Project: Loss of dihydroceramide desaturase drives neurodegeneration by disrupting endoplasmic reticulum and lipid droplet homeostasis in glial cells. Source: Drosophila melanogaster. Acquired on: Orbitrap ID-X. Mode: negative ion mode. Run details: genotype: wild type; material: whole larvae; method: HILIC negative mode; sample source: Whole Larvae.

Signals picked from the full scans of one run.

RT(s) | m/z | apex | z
235 | 166.064 | 4.5e4 | -
235 | 256.094 | 4.0e4 | 1
235 | 267.083 | 3.5e4 | -
235 | 208.935 | 3.4e4 | -
235 | 137.036 | 1.7e4 | -
235 | 267.099 | 1.3e4 | -
235 | 194.057 | 1.3e4 | -
236 | 151.026 | 1.6e5 | -
236 | 152.996 | 8.4e4 | -
236 | 92.025 | 5.2e4 | -
236 | 196.065 | 1.9e4 | -
236 | 248.054 | 1.3e4 | -
237 | 169.098 | 1.4e4 | -
237 | 98.967 | 1.1e5 | -
237 | 233.078 | 4.8e4 | 1
237 | 255.110 | 3.8e4 | 1
237 | 686.143 | 3.0e4 | 1
237 | 342.567 | 2.2e4 | 2
237 | 258.057 | 1.8e4 | -
237 | 401.204 | 1.8e4 | -
237 | 389.176 | 1.7e4 | -
237 | 198.955 | 1.6e4 | -
237 | 134.866 | 1.6e4 | -
237 | 164.012 | 1.4e4 | -
238 | 166.064 | 4.5e4 | -
238 | 131.046 | 2.2e4 | -
238 | 173.489 | 1.8e4 | -
238 | 142.973 | 1.3e4 | -
238 | 187.098 | 5.2e4 | 1
238 | 256.060 | 5.0e4 | -
238 | 174.077 | 2.2e4 | -
238 | 572.115 | 2.0e4 | -
238 | 188.093 | 1.9e4 | -
238 | 196.065 | 1.9e4 | -
238 | 314.101 | 1.6e4 | -
238 | 380.156 | 1.5e4 | -
239 | 237.088 | 2.0e5 | 1
239 | 205.083 | 1.9e5 | 1
239 | 278.124 | 4.0e4 | -
239 | 155.046 | 1.7e4 | -
239 | 161.045 | 1.6e4 | -
239 | 126.935 | 1.3e4 | -
239 | 135.030 | 1.9e5 | 1
239 | 88.040 | 5.3e4 | -
239 | 136.863 | 1.3e4 | -
240 | 88.004 | 6.2e4 | -
240 | 116.072 | 4.3e4 | 1
240 | 145.062 | 2.9e4 | -
240 | 134.865 | 2.7e4 | -
240 | 124.988 | 2.0e4 | -
240 | 199.028 | 1.8e4 | -
240 | 146.046 | 1.4e4 | -
240 | 572.116 | 1.3e4 | -
240 | 205.083 | 2.0e5 | 1
240 | 116.035 | 3.9e4 | -
240 | 242.078 | 3.7e4 | -
240 | 141.031 | 3.1e4 | -
240 | 149.045 | 2.9e4 | -
240 | 161.057 | 2.6e4 | -
240 | 136.052 | 2.0e4 | -
240 | 132.030 | 1.5e4 | -
241 | 293.114 | 1.5e5 | 1
241 | 249.062 | 8.2e4 | 1
241 | 305.081 | 6.5e4 | 1
241 | 132.868 | 5.7e4 | -
241 | 191.020 | 5.6e4 | 1
241 | 319.097 | 4.8e4 | 1
241 | 131.046 | 4.3e4 | -
241 | 260.089 | 3.8e4 | -
241 | 279.099 | 2.9e4 | 1
241 | 217.108 | 2.8e4 | -
241 | 246.110 | 2.8e4 | -
241 | 171.078 | 2.7e4 | -
241 | 283.030 | 2.4e4 | -
241 | 181.037 | 2.4e4 | -
241 | 316.151 | 2.1e4 | -
241 | 217.083 | 1.6e4 | -
241 | 119.035 | 1.3e4 | -
241 | 90.010 | 4.4e4 | -
242 | 157.052 | 2.8e4 | -
242 | 273.110 | 1.8e4 | -
242 | 259.130 | 1.3e5 | 1
242 | 97.041 | 8.5e4 | -
242 | 88.004 | 8.0e4 | -
242 | 91.030 | 5.5e4 | -
242 | 159.031 | 2.9e4 | -
242 | 225.099 | 2.6e4 | -
242 | 154.026 | 2.2e4 | -
242 | 114.020 | 1.9e4 | -
242 | 169.018 | 1.8e4 | -
242 | 323.098 | 1.2e4 | -
242 | 329.029 | 1.2e4 | -
243 | 141.021 | 6.0e4 | -
243 | 232.094 | 3.0e4 | -
243 | 114.056 | 3.7e4 | -
243 | 96.977 | 2.1e4 | -
244 | 76.970 | 6.3e4 | -
244 | 99.020 | 5.6e4 | -
244 | 207.077 | 4.7e4 | -
244 | 215.093 | 2.8e4 | -
244 | 227.104 | 1.5e4 | -
244 | 88.040 | 1.2e5 | -
244 | 91.022 | 9.2e4 | -
244 | 190.051 | 3.3e4 | -
244 | 146.061 | 2.7e4 | -
244 | 191.056 | 2.4e4 | -
245 | 91.030 | 8.3e4 | -
245 | 97.041 | 6.3e4 | -
245 | 165.040 | 6.1e4 | -
245 | 175.072 | 3.5e4 | 1
245 | 150.023 | 1.2e4 | -
245 | 144.045 | 5.7e4 | -
245 | 103.040 | 4.2e4 | -
246 | 145.014 | 1.7e4 | -
246 | 120.057 | 1.7e4 | -
246 | 123.045 | 1.4e4 | -
246 | 201.088 | 1.3e4 | -
246 | 101.024 | 2.5e4 | -
246 | 130.041 | 2.0e4 | -
246 | 132.091 | 1.5e4 | -
246 | 199.170 | 1.5e4 | 1
246 | 236.079 | 8.0e4 | 1
246 | 283.069 | 2.3e4 | -
246 | 245.115 | 1.9e4 | -
246 | 254.016 | 1.3e4 | -
247 | 148.044 | 8.0e4 | -
247 | 99.020 | 6.6e4 | -
247 | 97.041 | 6.5e4 | -
247 | 112.052 | 5.9e4 | -
247 | 157.052 | 3.1e4 | -
247 | 216.099 | 2.5e4 | -
247 | 192.053 | 1.8e4 | -
247 | 291.092 | 1.7e4 | -
247 | 88.041 | 9.2e4 | -
247 | 83.025 | 8.5e4 | -
247 | 76.970 | 7.1e4 | -
247 | 95.980 | 3.5e4 | -
247 | 96.977 | 2.7e4 | -
247 | 130.090 | 2.4e4 | -
248 | 166.054 | 8.6e4 | -
248 | 99.020 | 6.5e4 | -
248 | 211.001 | 6.4e4 | 1
248 | 119.025 | 4.8e4 | -
248 | 147.030 | 4.6e4 | -
248 | 159.031 | 2.7e4 | -
248 | 86.037 | 1.4e4 | -
248 | 290.088 | 1.9e5 | -
248 | 179.056 | 7.2e4 | -
248 | 200.057 | 1.9e4 | -
248 | 242.115 | 1.8e4 | -
249 | 116.025 | 5.0e4 | -
249 | 132.929 | 1.6e4 | -
250 | 173.082 | 1.0e5 | 1
250 | 157.052 | 2.7e4 | -
250 | 458.116 | 2.4e4 | -
250 | 629.291 | 1.7e4 | 1
250 | 96.976 | 1.2e4 | -
250 | 91.030 | 7.8e4 | -
250 | 90.010 | 4.9e4 | -
250 | 299.063 | 3.4e4 | 1
250 | 149.046 | 1.4e4 | -
251 | 95.980 | 3.3e4 | -
251 | 130.091 | 1.2e4 | -
251 | 189.003 | 5.7e4 | -
251 | 314.141 | 1.8e4 | 2
251 | 458.118 | 1.8e4 | -
252 | 357.031 | 4.0e4 | -
252 | 108.020 | 1.7e4 | -
252 | 109.041 | 1.6e4 | -
252 | 142.051 | 1.3e4 | -
253 | 91.022 | 1.1e5 | -
253 | 114.936 | 4.5e4 | -
253 | 103.040 | 4.5e4 | -
254 | 503.077 | 3.6e4 | 1
254 | 130.041 | 2.2e4 | -
254 | 173.489 | 4.8e4 | -
254 | 100.040 | 1.4e4 | -
255 | 136.943 | 6.0e4 | -
255 | 923.653 | 3.1e4 | 2
255 | 839.137 | 2.9e4 | 1
255 | 91.022 | 1.1e5 | -
255 | 150.040 | 4.0e4 | -
255 | 142.026 | 1.2e4 | -
255 | 76.970 | 9.0e4 | -
255 | 179.056 | 8.1e4 | -
255 | 83.025 | 7.9e4 | -
255 | 74.025 | 4.1e4 | -
255 | 123.031 | 1.5e4 | -
256 | 336.046 | 1.3e5 | -
256 | 671.109 | 1.1e5 | -
256 | 503.079 | 7.6e4 | -
256 | 182.032 | 6.6e4 | -
256 | 923.152 | 5.0e4 | 1
256 | 95.025 | 2.2e4 | -
256 | 83.763 | 1.6e4 | -
256 | 123.007 | 1.6e4 | -
256 | 96.020 | 5.5e4 | -
256 | 97.004 | 3.6e4 | -
256 | 83.763 | 1.4e4 | -
257 | 94.982 | 1.5e4 | -
